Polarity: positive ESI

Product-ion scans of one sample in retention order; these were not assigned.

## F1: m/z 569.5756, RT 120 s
553.037;201, 540.010;266, 535.225;208, 535.135;292, 524.139;169, 517.119;1000, 499.127;208, 498.154;493, 477.976;208, 412.968;182, 365.016;195, 362.211;169, 331.065;169, 329.962;162, 311.007;182, 297.023;208, 281.145;195, 259.094;234, 247.928;338, 221.022;182, 215.045;208, 125.063;162

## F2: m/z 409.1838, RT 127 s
409.189;1000, 407.246;49, 392.203;49, 391.189;127, 389.113;42, 387.956;45, 383.433;49, 365.149;52, 341.129;42, 325.137;45, 302.104;49, 278.155;96, 275.106;42, 261.901;82, 247.093;61, 237.126;52, 227.065;68, 217.069;45, 194.087;104, 189.132;54, 137.061;52, 136.064;52

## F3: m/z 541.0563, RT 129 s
273.032;85, 272.034;159, 271.032;1000, 157.016;37, 156.011;353

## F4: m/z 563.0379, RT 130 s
363.011;34, 311.023;34, 295.010;131, 294.018;114, 293.014;1000, 271.034;44, 156.013;48

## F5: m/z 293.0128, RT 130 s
293.015;1000, 291.115;69, 274.028;48, 271.030;156, 263.881;38, 261.066;43, 249.079;48, 247.085;67, 233.163;48, 233.079;43, 184.166;48, 157.011;77, 135.011;74, 107.087;81, 102.088;45, 95.084;60

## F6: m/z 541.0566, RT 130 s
273.024;56, 272.033;127, 271.031;1000, 157.015;31, 156.010;506, 108.044;31

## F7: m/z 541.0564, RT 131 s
273.026;56, 272.033;123, 271.031;1000, 269.137;52, 157.013;41, 156.010;423

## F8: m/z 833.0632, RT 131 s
565.038;42, 564.040;37, 563.037;188, 311.021;60, 295.012;81, 294.016;132, 293.013;1000, 271.034;44

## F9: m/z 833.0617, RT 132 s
565.050;35, 564.036;34, 563.036;174, 311.025;38, 295.008;93, 294.014;124, 293.014;1000

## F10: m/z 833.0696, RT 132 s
565.038;51, 564.039;63, 563.042;138, 311.020;36, 295.010;105, 294.016;140, 293.013;1000

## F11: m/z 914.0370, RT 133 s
800.937;74, 645.030;74, 644.023;208, 641.952;82, 641.098;76, 622.029;82, 582.769;74, 579.737;87, 539.958;90, 526.907;76, 503.960;101, 453.694;74, 425.070;74, 382.082;96, 334.038;85, 311.025;104, 295.016;287, 294.033;74, 293.013;1000, 292.972;71, 145.050;87, 140.020;93

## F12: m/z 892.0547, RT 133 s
624.030;35, 623.034;95, 622.028;1000, 540.006;63, 477.984;36, 272.033;51, 271.032;393, 156.009;132

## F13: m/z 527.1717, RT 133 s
527.176;1000, 496.518;58, 493.881;55, 484.139;68, 482.086;62, 476.021;60, 467.163;79, 445.739;68, 393.151;62, 389.038;68, 311.977;55, 293.318;87, 290.014;75, 281.917;55, 281.123;55, 272.041;62, 271.031;124, 256.115;55, 255.110;55, 254.142;68, 156.009;77, 126.098;73

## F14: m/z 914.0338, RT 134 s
765.395;79, 747.439;79, 737.589;79, 718.628;79, 648.020;105, 645.004;184, 644.007;102, 622.029;86, 621.357;79, 591.013;99, 573.986;79, 527.176;92, 526.662;109, 417.231;79, 364.009;82, 361.765;79, 311.021;102, 296.010;122, 295.006;145, 294.014;247, 293.012;1000, 271.034;122

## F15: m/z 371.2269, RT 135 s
371.224;812, 369.176;97, 358.005;138, 351.176;88, 349.006;80, 348.792;102, 348.742;94, 342.948;86, 290.012;61, 283.171;113, 272.003;77, 265.164;83, 250.041;72, 247.930;94, 242.012;64, 222.148;69, 221.140;133, 177.112;467, 133.084;1000, 123.043;88, 116.991;69, 89.059;552

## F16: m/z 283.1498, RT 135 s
283.154;1000, 281.131;250, 266.141;71, 266.007;57, 265.143;348, 261.023;84, 259.893;74, 252.116;84, 210.108;57, 206.094;71, 187.002;112, 181.070;71, 179.043;78, 176.982;68, 163.979;88, 149.131;54, 142.063;78, 140.949;88, 127.045;91

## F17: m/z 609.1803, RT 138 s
609.173;1000, 607.258;95, 607.216;76, 606.228;108, 606.162;66, 605.223;83, 571.556;86, 547.491;83, 542.555;64, 486.552;81, 393.921;78, 381.034;78, 379.086;90, 369.801;86, 345.981;66, 325.714;64, 325.207;64, 256.262;64, 205.046;68, 202.982;64, 186.051;73, 169.015;95

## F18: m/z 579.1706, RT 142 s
579.167;1000, 572.928;64, 507.529;67, 499.537;64, 489.134;73, 487.502;67, 439.052;141, 432.987;159, 431.120;89, 420.141;107, 365.080;92, 335.913;98, 331.954;76, 326.087;64, 307.111;83, 295.002;70, 289.090;92, 283.187;83, 182.050;61, 153.019;61, 149.094;95, 116.061;61

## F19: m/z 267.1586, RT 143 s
267.155;1000, 264.080;78, 263.086;85, 253.068;72, 250.112;78, 242.009;52, 232.968;70, 231.141;52, 225.071;49, 222.143;98, 219.015;65, 207.049;106, 204.015;75, 195.965;47, 194.086;44, 172.085;72, 166.047;49, 161.087;52, 146.993;49, 112.083;62

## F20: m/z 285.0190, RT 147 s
285.018;370, 283.151;154, 251.118;35, 249.153;35, 247.136;35, 219.036;34, 210.093;52, 191.110;34, 184.072;55, 179.064;57, 157.968;50, 156.012;1000, 151.073;37, 139.077;37, 130.927;47, 130.014;70, 109.977;42, 109.049;44, 108.043;446, 96.039;35, 95.048;45, 92.047;35

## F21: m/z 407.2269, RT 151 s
407.224;1000, 397.018;61, 391.021;61, 389.998;56, 373.127;81, 370.134;50, 327.234;75, 325.975;67, 300.120;59, 267.121;61, 255.027;89, 250.008;53, 235.094;47, 233.232;53, 233.066;56, 232.803;56, 215.044;50, 211.069;61, 192.026;47, 191.068;64, 169.028;70, 112.088;64

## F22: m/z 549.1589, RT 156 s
549.160;1000, 547.151;132, 482.128;113, 466.286;85, 462.089;72, 344.113;69, 339.115;72, 323.148;78, 297.060;75, 267.149;97, 265.029;69, 251.150;72, 245.106;94, 243.944;81, 226.950;69, 206.045;69, 192.090;72, 191.034;100, 181.065;88, 181.045;141, 158.997;78, 110.070;91

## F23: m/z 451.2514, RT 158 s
451.252;1000, 449.104;49, 445.179;43, 408.014;45, 375.112;55, 373.115;41, 364.095;41, 360.129;49, 353.088;41, 303.084;43, 288.025;66, 277.228;49, 266.076;60, 251.066;43, 247.045;51, 243.142;41, 237.111;41, 209.093;102, 209.037;40, 197.129;47, 155.071;64, 84.080;49

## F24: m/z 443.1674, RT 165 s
443.166;1000, 441.202;100, 425.209;70, 408.193;100, 349.024;104, 345.019;67, 341.227;67, 308.158;80, 267.156;130, 266.136;80, 261.150;80, 253.128;120, 249.077;70, 247.100;80, 225.063;67, 211.098;80, 210.035;114, 208.092;67, 199.074;87, 185.037;74, 167.003;67, 112.080;80

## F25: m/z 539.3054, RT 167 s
539.302;1000, 537.247;26, 499.732;34, 489.165;26, 465.162;26, 447.209;31, 433.085;34, 375.147;27, 343.095;37, 302.046;23, 256.113;32, 255.100;33, 254.053;23, 249.111;26, 199.066;25, 197.081;42, 189.039;24, 182.048;26, 181.047;164, 167.069;28, 159.079;27, 129.102;26

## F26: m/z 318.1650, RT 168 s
318.163;1000, 303.171;66, 299.028;63, 281.140;54, 273.941;38, 273.114;52, 261.108;38, 257.158;50, 254.062;61, 243.072;50, 231.069;70, 225.041;38, 223.088;50, 183.072;38, 165.067;63, 158.999;45, 152.989;52, 147.074;106, 137.059;61, 110.978;75

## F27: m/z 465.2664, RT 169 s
465.265;1000, 463.192;56, 445.237;39, 441.983;48, 427.064;51, 371.121;52, 318.145;67, 287.112;43, 283.093;43, 277.088;75, 249.110;41, 225.080;43, 221.086;41, 212.208;48, 192.077;46, 181.076;41, 173.051;38, 161.061;41, 151.077;82, 147.065;48, 147.041;48, 146.983;59

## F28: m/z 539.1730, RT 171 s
539.171;1000, 503.170;99, 479.140;70, 477.171;99, 392.097;73, 384.144;67, 382.115;83, 380.095;91, 371.203;75, 331.094;81, 329.086;331, 313.101;78, 286.082;62, 283.095;62, 267.168;91, 253.171;86, 251.068;67, 233.074;161, 225.109;78, 209.011;75, 190.092;67, 135.082;62

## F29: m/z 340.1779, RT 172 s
340.179;1000, 338.171;54, 338.105;85, 331.202;52, 319.086;61, 312.203;56, 311.055;72, 305.170;49, 265.140;54, 257.074;56, 240.075;40, 222.122;63, 199.053;45, 171.036;58, 167.108;49, 167.069;47, 157.021;56, 151.081;58, 125.064;52, 120.041;61, 113.058;47, 99.040;58

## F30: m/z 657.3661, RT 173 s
657.367;1000, 654.165;20, 622.026;24, 606.892;21, 593.061;20, 577.740;19, 567.632;20, 561.092;20, 479.108;19, 476.040;26, 463.140;36, 422.083;20, 421.128;32, 384.097;18, 369.204;32, 345.133;29, 313.964;20, 311.076;24, 169.048;27, 123.038;18, 115.036;23, 89.057;31
